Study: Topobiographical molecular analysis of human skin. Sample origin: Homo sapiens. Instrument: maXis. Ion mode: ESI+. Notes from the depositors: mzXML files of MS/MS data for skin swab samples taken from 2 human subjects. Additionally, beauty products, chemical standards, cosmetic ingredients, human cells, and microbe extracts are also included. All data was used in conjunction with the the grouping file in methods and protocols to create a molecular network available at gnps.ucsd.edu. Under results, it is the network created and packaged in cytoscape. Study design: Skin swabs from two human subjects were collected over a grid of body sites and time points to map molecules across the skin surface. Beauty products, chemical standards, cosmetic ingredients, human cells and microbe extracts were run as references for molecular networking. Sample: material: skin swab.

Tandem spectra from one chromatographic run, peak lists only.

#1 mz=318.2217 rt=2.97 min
- dominant [over 60%]: 133.0863,155.0993,177.1117,221.1378
- major [25 to 60%]: 102.0674,124.0810,199.1250,265.1629
- minor [5 to 25%]: 123.0425,134.0905,143.9958,146.0943,149.0563,150.0601,167.0328,168.1072,178.1145,185.1044,190.1217,195.1232,213.8914,222.1413,243.1529,274.1671,283.1729,296.1871,296.6872,309.1925

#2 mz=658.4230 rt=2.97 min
- dominant [over 60%]: 134.0870,299.1982,637.3827,638.3920,655.4102
- major [25 to 60%]: 422.7548,656.2712,656.7474

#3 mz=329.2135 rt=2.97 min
- dominant [over 60%]: 149.0595,318.1963
- major [25 to 60%]: 105.0324,133.0873,144.0780,166.0909,177.1120,188.1015,311.1277,312.1302,318.6978
- minor [5 to 25%]: 126.0313,155.1010,195.1183,201.9964,208.1437,210.1177,211.0766,219.0810,221.1364,223.0731,225.1089,232.1295,234.1407,237.0886,291.1874,315.1209,327.2013

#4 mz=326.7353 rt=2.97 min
- dominant [over 60%]: 318.1946
- major [25 to 60%]: 133.0861,163.1315,311.1269
- minor [5 to 25%]: 102.0697,124.0835,144.0780,155.0988,177.1128,199.1253,210.1160,211.0790,219.0824,221.1386,222.1535,223.0804,232.1262,237.0894,243.1489,244.1590,265.1646,274.1733,275.1051,303.2911,318.6968,319.2005,325.1599,325.1975

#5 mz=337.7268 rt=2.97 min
- dominant [over 60%]: 329.1854
- major [25 to 60%]: 133.0849,210.1155,258.0971,318.1957,318.6972,329.6881
- minor [5 to 25%]: 121.0611,144.0739,148.0539,152.0550,166.0906,177.1137,188.1002,189.0404,196.0875,200.1075,215.0561,221.1375,232.1298,249.1229,251.0828,256.1482,277.0923,305.0979,319.1929,321.1243,326.7159

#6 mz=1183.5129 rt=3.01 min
- dominant [over 60%]: 603.2047
- major [25 to 60%]: 604.2100
- minor [5 to 25%]: 235.0866,440.1417,441.1469,598.2451,599.2544,605.2110
- trace [up to 5%]: 185.0411,265.1074,890.3095

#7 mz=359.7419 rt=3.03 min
- dominant [over 60%]: 351.1995
- major [25 to 60%]: 163.0749,340.2078,340.7113,348.7209,351.7029
- minor [5 to 25%]: 105.0341,133.0856,166.0912,177.1112,188.1014,210.1153,221.1389,227.1779,232.1281,233.0696,254.1408,277.0933,298.1670,321.1217,341.2100,341.7077,349.2214,352.2027
- trace [up to 5%]: 251.0753,259.0894,276.1545,329.1924

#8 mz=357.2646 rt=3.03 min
- dominant [over 60%]: 340.2076,351.1989
- major [25 to 60%]: 163.0744,340.7093,348.7201,351.7010
- minor [5 to 25%]: 105.0321,133.0856,166.0912,177.1113,188.1002,199.1228,210.1138,218.0981,221.1358,232.1316,233.0689,240.1145,243.1494,265.1664,276.1536,277.0978,307.1752,337.1671,341.2133,341.7067,349.2214,352.2049

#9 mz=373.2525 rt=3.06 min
- dominant [over 60%]: 211.1685
- major [25 to 60%]: 193.1591
- minor [5 to 25%]: 95.0852,107.0832,109.1009,119.0844,135.1173,175.1491,185.1153,212.1727
- trace [up to 5%]: 123.0795,176.1528

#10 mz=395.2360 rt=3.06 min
- dominant [over 60%]: 393.1923
- major [25 to 60%]: 130.0789,138.9913,144.0793,149.0960,154.1270,158.0743,168.0361,179.0091,179.0703,193.1429,199.1045,209.0999,211.1693,215.0618,233.0753,247.0714,264.0879,295.0851,311.6689,353.6802,370.6787,371.1018,372.0792,375.1923,376.1403,377.3367,393.1533

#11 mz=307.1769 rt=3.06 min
- dominant [over 60%]: 119.0827,305.1353
- major [25 to 60%]: 107.0506,110.9719,111.1228,121.0982,123.1063,129.0197,135.0418,161.0102,162.0615,181.0500,184.0130,190.0933,213.1300,215.0913,224.1351,235.1242,245.0814,251.0723,257.1163,260.1092,266.0237,267.0364,288.1314,289.1787,295.0817,305.2296

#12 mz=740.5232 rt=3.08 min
- dominant [over 60%]: 723.4371
- major [25 to 60%]: 724.4405
- minor [5 to 25%]: 133.0858,175.0957,177.1108,221.1383,309.1906,353.2180,397.2384,725.4394
- trace [up to 5%]: 265.1666,635.3775

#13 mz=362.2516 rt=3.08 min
- dominant [over 60%]: 133.0861,177.1115
- major [25 to 60%]: 155.0985,199.1251,221.1375,243.1504,265.1653
- minor [5 to 25%]: 102.0669,105.0324,124.0800,131.0683,134.0920,146.0928,163.0761,164.0797,168.1077,175.0967,195.1194,287.1799,309.1893,318.1906,340.2068
- trace [up to 5%]: 164.1021,178.1151,219.1238,222.1365,351.2025,351.6975

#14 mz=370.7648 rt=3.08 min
- dominant [over 60%]: 362.2222
- major [25 to 60%]: 133.0854,177.1122,221.1368,362.7228
- minor [5 to 25%]: 155.0982,166.0882,188.1038,199.1241,210.1168,211.1692,232.1275,243.1510,254.1417,265.1623,363.2244
- trace [up to 5%]: 144.0769,309.1907,340.2092

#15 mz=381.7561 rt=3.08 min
- dominant [over 60%]: 373.2123
- major [25 to 60%]: 373.7154
- minor [5 to 25%]: 133.0860,188.1024,210.1159,232.1279,254.1429,276.1552,362.2230,362.7221,363.2204,370.7343,371.2382,374.2131
- trace [up to 5%]: 177.1121,233.0696

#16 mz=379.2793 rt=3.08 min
- dominant [over 60%]: 362.2214,370.7353,373.2127
- major [25 to 60%]: 373.7141
- minor [5 to 25%]: 133.0857,177.1109,188.1035,210.1155,221.1384,232.1311,254.1407,265.1634,276.1526,362.7235,363.2265,371.2360,371.7388,374.2126
- trace [up to 5%]: 144.0773,199.1260,251.0793,277.0948

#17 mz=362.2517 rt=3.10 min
- dominant [over 60%]: 133.0854,177.1117,221.1377
- major [25 to 60%]: 155.1003,199.1248,243.1509,265.1643
- minor [5 to 25%]: 102.0686,105.0343,124.0807,134.0899,146.0925,163.0752,178.1126,219.1188,283.1729,309.1878,327.2120,340.2133,343.1528
- trace [up to 5%]: 115.0727,131.0718,190.1210,200.1258,223.1534,287.1819

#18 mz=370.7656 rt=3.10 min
- dominant [over 60%]: 362.2212
- major [25 to 60%]: 133.0862,177.1124,221.1377,362.7217
- minor [5 to 25%]: 124.0798,134.0878,144.0762,155.0966,166.0890,188.1040,199.1252,210.1168,232.1319,243.1507,265.1657,318.1975,340.2068,363.2271
- trace [up to 5%]: 159.1035,318.6959,333.2015

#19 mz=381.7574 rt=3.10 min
- dominant [over 60%]: 373.2131
- major [25 to 60%]: 362.2224,370.7358,373.7132
- minor [5 to 25%]: 133.0840,144.0764,166.0891,177.1116,188.1030,196.0822,210.1153,221.1376,254.1428,298.1765,351.1935,362.7230,371.2362,371.7426,374.2191
- trace [up to 5%]: 123.1152,189.0401,218.1081,232.1295,233.0703,268.0946,276.1556,363.2249,365.1538

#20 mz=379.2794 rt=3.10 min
- dominant [over 60%]: 370.7332,373.2116
- major [25 to 60%]: 362.2205,371.2359,373.7122
- minor [5 to 25%]: 133.0860,144.0745,166.0906,177.1107,188.1042,199.1225,210.1158,221.1335,232.1254,254.1437,265.1628,276.1527,329.1873,362.7226,371.7446
- trace [up to 5%]: 134.0860,204.0873,227.1112,233.0665,243.1511,345.2097,363.2239,374.2156

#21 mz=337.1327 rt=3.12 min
- dominant [over 60%]: 335.1819
- major [25 to 60%]: 235.8413,264.1332,335.1423
- minor [5 to 25%]: 123.1152,127.0758,142.9859,143.0953,146.0743,149.0912,158.0569,171.1121,175.0831,188.0838,206.0976,214.1065,215.0298,218.0640,244.8014,249.0726,250.0683,255.0705,269.1233,275.1553,301.1652,312.2098,317.0663,319.1907

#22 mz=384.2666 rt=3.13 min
- dominant [over 60%]: 133.0860,177.1117,221.1384
- major [25 to 60%]: 155.1000,199.1245,243.1511,265.1634
- minor [5 to 25%]: 102.0689,124.0807,134.0876,168.1072,178.1173,190.1175,219.1204,222.1414,266.1680,309.1890,318.2001,340.2047,362.2192,371.2220,382.1955
- trace [up to 5%]: 164.1001,179.1155,186.1188,283.1694,287.1733,382.2231

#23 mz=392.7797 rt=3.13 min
- dominant [over 60%]: 384.2353
- major [25 to 60%]: 133.0856,177.1110,384.7357
- minor [5 to 25%]: 102.0672,144.0766,188.1031,199.1245,210.1148,221.1373,232.1285,243.1512,254.1393,265.1631,309.1941,340.2062,353.2147,362.2185,373.2107,385.2379
- trace [up to 5%]: 155.1004,166.0902,219.1252,252.1651,351.1979

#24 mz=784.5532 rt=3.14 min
- dominant [over 60%]: 767.4644
- major [25 to 60%]: 133.0860,768.4690
- minor [5 to 25%]: 131.0900,177.1092,221.1353,239.1414,260.0804,267.1762,307.0562,309.1966,324.1116,325.1936,353.2153,397.2395,463.2631,769.4708
- trace [up to 5%]: 131.0740,134.0967,225.1319,249.1730,265.1609,271.1560,364.1140,366.9995,470.8819,626.4003,770.4850

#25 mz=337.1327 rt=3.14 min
- dominant [over 60%]: 283.1541,301.1609
- major [25 to 60%]: 163.0781,191.1073,227.1262,267.0875,301.9834,335.1811
- minor [5 to 25%]: 120.0807,145.0834,151.0764,181.1490,192.1085,199.1326,203.0744,206.0918,231.0747,238.1155,247.0714,251.0943,258.0737,263.1162,277.1245,289.1956,290.1161,294.1704,301.1030,319.1486

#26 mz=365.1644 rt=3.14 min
- dominant [over 60%]: 167.0735,248.1389,362.6775
- major [25 to 60%]: 105.0294,116.0644,121.0523,133.0839,135.0880,136.0835,153.0846,162.0716,174.0296,185.1124,203.0404,217.0755,243.0985,243.1274,267.0852,272.1293,274.1107,281.0874,287.1400,303.0797,309.2026,331.1186,349.1664,356.7006,363.2646

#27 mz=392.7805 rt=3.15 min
- dominant [over 60%]: 384.2342
- major [25 to 60%]: 133.0861,384.7367
- minor [5 to 25%]: 144.0778,155.0987,166.0902,177.1125,188.1020,199.1237,221.1371,232.1291,243.1497,254.1419,265.1618,309.1891,353.2171,362.2202,385.2402
- trace [up to 5%]: 102.0666,210.1147,252.1660,276.1533,340.7092,370.7316

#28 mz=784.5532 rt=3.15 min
- dominant [over 60%]: 767.4634
- major [25 to 60%]: 133.0868,768.4673
- minor [5 to 25%]: 158.0868,177.1122,221.1408,231.1230,240.1355,265.1519,274.1469,307.2338,309.1937,326.0044,341.1614,354.1066,398.2536,437.0262,441.2651,485.2923,496.6779,499.2016,529.3057,566.1699,668.7605,685.6230,724.4342,769.4652,781.3384

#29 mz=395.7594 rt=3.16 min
- dominant [over 60%]: 133.0858,177.1101,188.1056,210.1154,384.2351,384.7357
- major [25 to 60%]: 144.0778,166.0886,185.1130,199.1275,221.1363,232.1290,235.0933,276.1552,392.7507,393.2019,393.2452
- minor [5 to 25%]: 134.0916,165.0774,222.1409,240.1263,265.1631,283.2583,305.1654,309.1925,370.6690,385.2473,393.1962

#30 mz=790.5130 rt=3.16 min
- dominant [over 60%]: 95.0882,134.0707,147.1094,157.0535,158.1218,179.1128,184.1729,193.0075,206.1118,211.0711,232.1307,247.0651,280.1147,334.6883,371.2128,380.6928,415.1256,431.1520,433.2229,442.2501,558.2823,589.1503,653.1645,673.1537,712.3262,741.5146,788.2714
- major [25 to 60%]: 135.0810

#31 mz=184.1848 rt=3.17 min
- dominant [over 60%]: 127.1103,141.9579
- major [25 to 60%]: 80.9217,95.0455,97.9695,106.0674,113.0848,113.9640,123.0424,127.0399,145.0163,145.1057,147.0322,147.0828,155.0664,156.1354,159.9673,163.0933,163.1122,163.1339

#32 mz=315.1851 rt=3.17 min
- dominant [over 60%]: 149.0606
- major [25 to 60%]: 105.0329,133.0634
- minor [5 to 25%]: 94.9893,105.0687,107.0486,108.0528,110.9740,111.0830,121.0632,140.1140,150.0626,151.0690,181.0874,190.0770,191.1030,194.0753,204.1212,213.1125,217.0678,218.0710,225.0904,237.0924,254.0805,263.0839,264.2430,295.1315,296.1347

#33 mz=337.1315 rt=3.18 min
- dominant [over 60%]: 335.1820
- minor [5 to 25%]: 98.9778,113.0595,115.0769,144.0673,155.0688,161.1363,167.0655,167.1068,171.0990,183.0782,216.1244,240.1386,243.1242,250.0965,265.0905,279.2336,289.1245,291.0684,293.1482,293.1856,295.0440,303.1766,306.1543,308.0673,314.1344,335.1177,335.1446

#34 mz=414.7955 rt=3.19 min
- dominant [over 60%]: 406.2477
- major [25 to 60%]: 133.0857,177.1113,221.1369,243.1502,406.7478
- minor [5 to 25%]: 134.0892,144.0776,155.0977,166.0900,175.0945,188.1026,195.1207,199.1244,210.1155,219.1197,232.1291,233.0778,254.1423,265.1637,276.1531,284.1605,309.1913,353.2221,397.2498,407.2534,407.7541
- trace [up to 5%]: 244.1518

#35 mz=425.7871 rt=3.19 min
- dominant [over 60%]: 417.2393
- major [25 to 60%]: 417.7402
- minor [5 to 25%]: 133.0864,177.1124,254.1417,406.2461,406.7493,414.7608,415.2618,415.7630,416.2733,418.2424,423.2742,423.7771
- trace [up to 5%]: 188.1044,210.1151,221.1392,232.1268,276.1537,403.2084,407.2524

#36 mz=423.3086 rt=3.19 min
- dominant [over 60%]: 414.7610,417.2390
- major [25 to 60%]: 406.2487,415.2620,417.7401
- minor [5 to 25%]: 133.0860,177.1115,188.1014,210.1185,232.1286,243.1528,254.1402,298.1690,395.2226,406.7482,407.2518,415.7628,418.2415
- trace [up to 5%]: 166.0898,221.1392,233.0686,240.1126,265.1621,276.1561

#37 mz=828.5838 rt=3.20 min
- dominant [over 60%]: 811.4880
- major [25 to 60%]: 133.0865,177.1129,812.4904
- minor [5 to 25%]: 117.0626,120.0785,132.0752,170.0550,175.1145,188.9819,221.1370,223.1106,223.1364,265.1662,284.1960,353.2123,354.2225,381.0885,388.7264,397.2543,439.1986,549.1576,573.3474,623.7057,654.2523,813.4966,814.5035,825.9677

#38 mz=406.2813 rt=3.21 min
- dominant [over 60%]: 133.0863,177.1117,199.1238,221.1375
- major [25 to 60%]: 102.0660,155.0971,243.1483,265.1616
- minor [5 to 25%]: 124.0811,136.0950,146.0957,175.0987,177.0828,178.1153,203.0771,222.1374,233.0724,239.1473,263.0612,288.1785,299.1049,303.1729,304.1238,309.1888,309.6886,362.7113,384.2310,389.1868

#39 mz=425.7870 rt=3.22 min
- dominant [over 60%]: 230.0710,414.7591,417.2383
- major [25 to 60%]: 105.0343,133.0854,149.0598,150.0620,151.0657,212.0969,213.0999,217.1041,321.1396,406.2463,415.2603,417.7392,423.7674
- minor [5 to 25%]: 109.0636,120.0791,211.0926,214.1022,221.1428,233.0746,267.0504,317.7072,406.7456,415.7610,423.2632,424.1850

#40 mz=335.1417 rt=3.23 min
- dominant [over 60%]: 230.0701
- minor [5 to 25%]: 95.0881,105.0336,106.0357,127.1160,149.0552,149.0910,150.0601,160.9927,163.0254,179.0017,197.0144,215.0221,221.1310,228.1159,231.0694,232.0699,233.0949,233.1222,249.0430,257.0811,267.0553,271.9946,298.1841,298.2218
- trace [up to 5%]: 299.1940,316.1788,333.1311

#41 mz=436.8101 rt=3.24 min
- dominant [over 60%]: 133.0861,428.2602
- major [25 to 60%]: 177.1127,221.1367,232.1290,243.1501,254.1418,428.7610
- minor [5 to 25%]: 102.0671,155.1001,166.0898,175.0970,188.1047,199.1269,210.1165,239.1487,265.1655,276.1550,287.1789,295.6911,298.1660,309.1892,342.1883,353.2145,384.2327,406.2466,429.2654,429.7689

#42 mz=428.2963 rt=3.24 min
- dominant [over 60%]: 133.0858,177.1121,199.1247,221.1379,243.1509
- major [25 to 60%]: 155.1009,265.1641
- minor [5 to 25%]: 124.0808,131.0697,134.0878,146.0929,159.1002,163.0704,175.0961,190.1172,195.1236,219.1222,222.1426,239.1474,266.1668,283.1723,287.1791,309.1916,353.2158,371.2235,384.2342,384.7342,406.2500

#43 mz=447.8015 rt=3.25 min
- dominant [over 60%]: 439.2519
- major [25 to 60%]: 436.7747,439.7526
- minor [5 to 25%]: 133.0853,177.1101,210.1166,221.1407,232.1308,233.0717,254.1470,276.1537,298.1668,428.2592,428.7610,437.2766,437.7798,440.2500,445.2856,445.7895,446.2892
- trace [up to 5%]: 189.0419,243.1497,309.1878,438.2775

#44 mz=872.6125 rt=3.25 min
- dominant [over 60%]: 855.5130
- major [25 to 60%]: 123.9372,133.0875,140.0929,181.0534,185.0799,218.0874,241.1225,263.1548,277.1708,279.1306,303.0970,343.0591,351.2165,402.7240,416.6606,441.2680,687.3943,757.2228,761.9356,856.5136,857.5035
- minor [5 to 25%]: 128.0841,153.0895,253.0484,305.0803,361.1682,413.6505

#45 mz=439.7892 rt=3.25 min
- dominant [over 60%]: 133.0850,177.1108,233.0775,436.7728
- major [25 to 60%]: 188.1043,199.1242,210.1166,221.1351,232.1243,243.1496,254.1412,276.1547,298.1685,428.2635,428.7621,429.2612,437.2742,437.7785,438.2798
- minor [5 to 25%]: 144.0775,166.0909,185.0934,220.1270,274.1864,309.1852,353.2166,417.2396,429.7677

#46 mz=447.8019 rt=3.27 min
- dominant [over 60%]: 439.2508
- major [25 to 60%]: 436.7768,439.7566
- minor [5 to 25%]: 133.0842,166.1001,177.1129,178.1084,196.0887,199.1241,219.1203,227.1111,232.1287,233.0779,234.0832,328.1475,413.2253,425.2108,428.2567,431.2269,432.1723,437.2787,437.7860,438.2819,439.8531,440.2573,445.2070,445.2859,445.7913

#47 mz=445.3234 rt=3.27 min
- dominant [over 60%]: 233.0776,428.2644,436.7751,439.2528
- major [25 to 60%]: 437.2759,439.7489
- minor [5 to 25%]: 98.1270,124.0834,133.0856,141.1515,161.0732,165.0569,177.1167,232.1232,235.1303,243.1524,254.1407,274.1797,276.1538,281.0540,316.1534,392.7748,417.1680,425.2103,427.8883,428.7637,437.7794,440.2479

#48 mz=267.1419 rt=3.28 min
- dominant [over 60%]: 231.1357,249.1132,265.1384
- major [25 to 60%]: 95.0494,102.0555,105.0704,109.0283,115.0502,127.0578,137.0920,143.0952,146.0573,147.1117,151.0030,152.0796,159.0808,177.1172,179.0702,188.0755,191.1447,207.0948,209.1127,225.1078,229.0687,232.1306,237.0580,248.1129,251.1194

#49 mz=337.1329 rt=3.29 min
- dominant [over 60%]: 335.1811
- minor [5 to 25%]: 99.0410,102.0997,109.0657,132.9679,133.0977,139.0733,146.1078,152.0383,161.0808,161.9981,172.0913,190.0932,204.0530,207.0605,213.1647,219.1751,238.1154,245.0906,258.0959,263.1580,279.1052,300.1622,309.1745,313.1237,326.1097,335.1147,335.2523

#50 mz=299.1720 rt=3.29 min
- dominant [over 60%]: 229.0764,283.1481
- major [25 to 60%]: 95.0474,121.1025,123.1129,135.1156,138.9608,142.0648,143.0690,151.0390,151.1126,162.0968,178.0552,183.1020,184.0776,192.0722,197.1230,199.0679,209.1918,214.0627,220.0768,223.0806,223.1312,235.1333,241.0452,247.1338,253.1387,265.1437

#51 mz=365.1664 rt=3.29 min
- dominant [over 60%]: 251.1233
- major [25 to 60%]: 127.0757,195.1017,205.1252,309.1691,349.1947
- minor [5 to 25%]: 119.0848,127.1116,130.0516,133.0642,183.1057,199.0651,201.1002,205.0426,225.1088,227.1350,231.1622,247.1494,262.1511,273.0877,274.1270,285.1957,286.1132,301.2098,305.1357,327.1936,328.2275,363.1747
